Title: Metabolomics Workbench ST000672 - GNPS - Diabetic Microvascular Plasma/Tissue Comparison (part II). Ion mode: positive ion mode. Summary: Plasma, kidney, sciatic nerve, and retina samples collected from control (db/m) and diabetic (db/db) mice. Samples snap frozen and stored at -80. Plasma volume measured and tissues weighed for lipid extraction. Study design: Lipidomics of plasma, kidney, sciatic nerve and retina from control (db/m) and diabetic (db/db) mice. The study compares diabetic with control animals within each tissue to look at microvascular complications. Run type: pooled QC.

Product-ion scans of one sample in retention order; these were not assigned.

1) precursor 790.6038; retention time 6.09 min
```text
(649.5164,100);
(732.5497,42);
(605.5443,26);
(184.0730,10);
(369.3517,8);
(404.3872,4);
(703.5686,1)
```

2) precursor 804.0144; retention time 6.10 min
```text
(413.2669,100);
(184.0743,48);
(621.4652,14);
(414.2792,13);
(783.5528,10);
(744.4869,10);
(576.3015,9);
(728.5086,8);
(744.4658,7);
(367.2117,7);
(604.5347,6);
(804.0104,6);
(729.4902,6);
(688.6129,6);
(662.5106,5);
(621.4893,5);
(599.5010,5);
(784.5723,5);
(802.4515,4);
(782.5693,4);
(750.4622,4);
(745.4838,4)
```

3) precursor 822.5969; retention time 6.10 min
```text
(822.5911,100);
(637.5522,28);
(184.0731,12);
(764.5225,4);
(623.5002,3);
(764.5715,1);
(387.2816,1);
(386.2765,1);
(681.5298,1);
(398.2678,1)
```

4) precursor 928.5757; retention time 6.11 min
```text
(928.5821,100);
(745.5137,15);
(869.5075,13);
(925.6248,1)
```

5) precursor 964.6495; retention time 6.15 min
```text
(906.5965,100);
(964.6477,27);
(779.5928,11);
(904.5180,8);
(184.0716,8);
(724.5425,4);
(806.5623,3);
(865.5568,3);
(903.7112,3);
(833.5892,2);
(904.4802,2);
(673.5068,2);
(865.5131,1)
```

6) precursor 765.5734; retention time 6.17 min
```text
(624.5045,100);
(623.5023,16);
(580.5376,10);
(622.5162,2);
(313.2739,1);
(579.5330,1);
(763.0800,1);
(314.2774,1)
```

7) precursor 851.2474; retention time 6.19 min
```text
(623.5033,100);
(764.5219,96);
(666.5504,24);
(851.2542,21);
(806.5610,18);
(652.5430,5);
(184.0737,5);
(355.0712,5);
(791.4871,4);
(356.0706,4);
(665.5398,3);
(445.1317,3);
(816.2119,3);
(446.1252,3);
(372.1010,3);
(807.5925,3);
(651.5309,2);
(848.8682,2);
(665.5703,2);
(578.1285,2);
(652.5182,2);
(282.0476,2)
```

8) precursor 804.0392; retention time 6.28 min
```text
(783.5696,100);
(782.5683,86);
(784.5729,50);
(184.0718,47);
(758.5693,38);
(621.4869,16);
(745.4602,16);
(758.5359,7);
(745.4893,7);
(621.4655,5);
(623.5015,5);
(804.0344,5);
(413.2603,5);
(185.0782,5);
(599.5045,3);
(124.9979,3);
(662.5168,2);
(367.1929,2);
(760.3917,1);
(745.5353,1);
(744.4528,1);
(478.3566,1)
```

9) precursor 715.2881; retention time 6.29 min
```text
(600.5215,100);
(574.4971,88);
(184.0755,83);
(600.4892,70);
(698.4729,38);
(574.4714,18);
(185.0728,3)
```

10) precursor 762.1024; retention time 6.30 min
```text
(184.0738,100);
(185.0785,25);
(186.0777,12);
(577.5145,9);
(719.4611,9);
(599.5001,7);
(621.4732,7);
(623.4965,6);
(621.4999,6);
(739.5812,4);
(718.5857,3);
(719.4913,3);
(716.5139,3);
(680.4863,3);
(622.4864,3);
(741.5974,3);
(125.0027,2);
(187.0743,2);
(759.1400,2);
(621.5621,2);
(126.0074,2);
(760.1292,2)
```

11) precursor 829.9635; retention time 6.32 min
```text
(646.4874,100);
(770.4749,78);
(184.0738,16);
(645.4910,14);
(809.5845,11);
(808.5614,11);
(805.5654,10);
(771.4975,8);
(807.5573,8);
(804.5561,8);
(808.6006,8);
(146.9823,7);
(745.4823,6);
(807.5714,5);
(810.5976,5);
(810.5736,4);
(769.4669,4);
(624.4957,4);
(86.0982,3);
(624.5226,3);
(809.6137,3);
(804.5306,3)
```

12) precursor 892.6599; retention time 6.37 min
```text
(834.5858,100);
(833.5833,15);
(707.5865,9);
(791.5364,9);
(184.0740,8);
(650.5176,7);
(651.5347,4);
(809.5845,3);
(832.4778,2);
(185.0774,2);
(550.5407,2);
(751.5704,2);
(649.5446,1);
(699.5298,1);
(782.5685,1);
(790.5236,1);
(649.5049,1)
```
